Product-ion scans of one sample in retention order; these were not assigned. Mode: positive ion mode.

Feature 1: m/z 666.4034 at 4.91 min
M/Z: 57.071 67.004 85.065 114.865 143.085 149.037 152.028 161.097 173.037 225.068 229.099 239.083 369.422 415.180 621.349 622.350
Intensity: 839 230 1256 209 202 262 215 1498 1743 1963 1200 1904 245 2118 9999 1415

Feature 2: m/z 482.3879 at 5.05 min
M/Z: 52.970 59.061 164.083 165.091 424.335 452.465 468.244
Intensity: 314 9999 992 3120 4148 491 481

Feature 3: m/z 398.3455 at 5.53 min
M/Z: 59.061 64.003 95.017 134.837 283.308 284.949 382.315 398.345
Intensity: 2602 437 573 467 534 491 2409 9999

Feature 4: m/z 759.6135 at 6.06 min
M/Z: 86.097 125.000 184.074 701.562
Intensity: 1142 733 9999 1079

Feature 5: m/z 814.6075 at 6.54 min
M/Z: 60.082 86.097 125.000 184.074 756.553 757.555
Intensity: 222 1798 1081 9999 1546 240

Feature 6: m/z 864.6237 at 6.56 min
M/Z: 86.097 125.000 184.074 806.568 807.568
Intensity: 2040 959 9999 1531 236

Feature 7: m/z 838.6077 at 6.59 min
M/Z: 86.097 125.000 184.074 780.559 781.558
Intensity: 2132 865 9999 1373 210

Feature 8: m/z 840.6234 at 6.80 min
M/Z: 60.082 86.097 125.000 184.074 185.077 782.571 783.574
Intensity: 284 1701 1023 9999 250 1355 317

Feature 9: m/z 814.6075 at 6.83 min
M/Z: 60.082 86.097 125.000 184.074 756.555 757.555
Intensity: 238 1979 1017 9999 1282 370

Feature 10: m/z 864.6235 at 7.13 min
M/Z: 86.097 125.000 184.074 806.568 807.570
Intensity: 2322 931 9999 1477 206

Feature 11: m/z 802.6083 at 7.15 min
M/Z: 60.082 86.097 125.000 184.074 744.551 745.550
Intensity: 263 1726 864 9999 1510 280

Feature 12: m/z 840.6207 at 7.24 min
M/Z: 60.082 86.097 125.000 184.074 782.570 783.571
Intensity: 363 1722 835 9999 1566 417

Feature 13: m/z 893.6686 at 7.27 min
M/Z: 86.097 125.000 184.074 185.076 806.578 807.574
Intensity: 2236 1236 9999 232 1559 309

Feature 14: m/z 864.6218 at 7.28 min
M/Z: 60.082 86.097 125.000 184.074 185.077 806.571 807.576
Intensity: 276 1622 859 9999 223 1551 354

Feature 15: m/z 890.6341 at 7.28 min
M/Z: 86.097 125.000 184.074 185.077 832.586 833.588
Intensity: 1765 822 9999 209 1719 471

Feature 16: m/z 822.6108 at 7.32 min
M/Z: 71.074 86.097 125.000 184.074 185.077 542.492 725.560 764.561
Intensity: 251 2245 773 9999 203 377 1147 1060

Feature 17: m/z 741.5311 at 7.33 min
M/Z: 56.051 86.097 162.956 184.074 394.265 448.954 682.456 741.532
Intensity: 537 7323 3137 9999 933 827 6425 7865

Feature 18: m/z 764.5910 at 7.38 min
M/Z: 60.082 86.097 87.101 125.000 184.074 185.077 186.078 705.583 706.537
Intensity: 384 1720 204 1044 9999 1472 617 411 885

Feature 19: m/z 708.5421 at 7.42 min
M/Z: 60.082 86.097 87.100 88.113 125.000 184.074 185.077 186.078 187.081 708.548
Intensity: 491 2280 535 262 1322 9999 2607 1756 428 513

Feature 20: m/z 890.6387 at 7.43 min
M/Z: 86.097 125.000 184.074 185.077 832.585 833.591
Intensity: 1651 1004 9999 202 1866 506

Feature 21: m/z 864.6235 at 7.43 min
M/Z: 60.082 86.097 125.000 184.074 264.269 265.272 521.515 806.568
Intensity: 280 1656 882 9999 2016 1269 545 1774

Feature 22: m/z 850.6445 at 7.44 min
M/Z: 86.097 125.000 184.074 792.591 793.590
Intensity: 1684 811 9999 1240 485

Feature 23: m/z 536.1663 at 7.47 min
M/Z: 73.048 88.113 91.058 103.032 149.045 167.056 225.043 239.095 281.052 283.031 299.062 300.063 344.978 359.030 415.037 435.858 503.108 504.105
Intensity: 1454 259 2888 235 1625 3789 1009 919 1422 983 9999 1013 1904 887 1744 254 1507 269

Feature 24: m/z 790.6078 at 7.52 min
M/Z: 60.082 86.097 125.000 184.074 185.077 732.553 733.556
Intensity: 266 1592 802 9999 272 1161 268

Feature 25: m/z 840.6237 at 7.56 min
M/Z: 60.082 86.097 125.000 184.074 185.078 782.571 783.576
Intensity: 306 1760 891 9999 240 1499 333

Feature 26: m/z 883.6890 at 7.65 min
M/Z: 86.097 125.000 184.074 782.568 783.576
Intensity: 1514 814 9999 1433 397

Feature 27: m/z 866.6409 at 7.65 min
M/Z: 60.082 86.097 125.000 184.074 808.583 809.594
Intensity: 201 1803 987 9999 1361 234

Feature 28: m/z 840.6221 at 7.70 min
M/Z: 60.082 86.097 125.000 184.074 185.078 782.571 783.573
Intensity: 296 1678 841 9999 225 1224 363

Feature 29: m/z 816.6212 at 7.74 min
M/Z: 60.082 86.097 125.000 184.074 758.572 759.575
Intensity: 285 1465 848 9999 1393 361

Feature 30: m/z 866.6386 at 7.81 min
M/Z: 60.082 86.097 125.000 184.074 808.587 809.588
Intensity: 298 1623 925 9999 1522 336

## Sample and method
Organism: Homo sapiens
Method: positive mode (ESI+)
Extract: chloroform/methanol (2:1)
Material: plasma
Project: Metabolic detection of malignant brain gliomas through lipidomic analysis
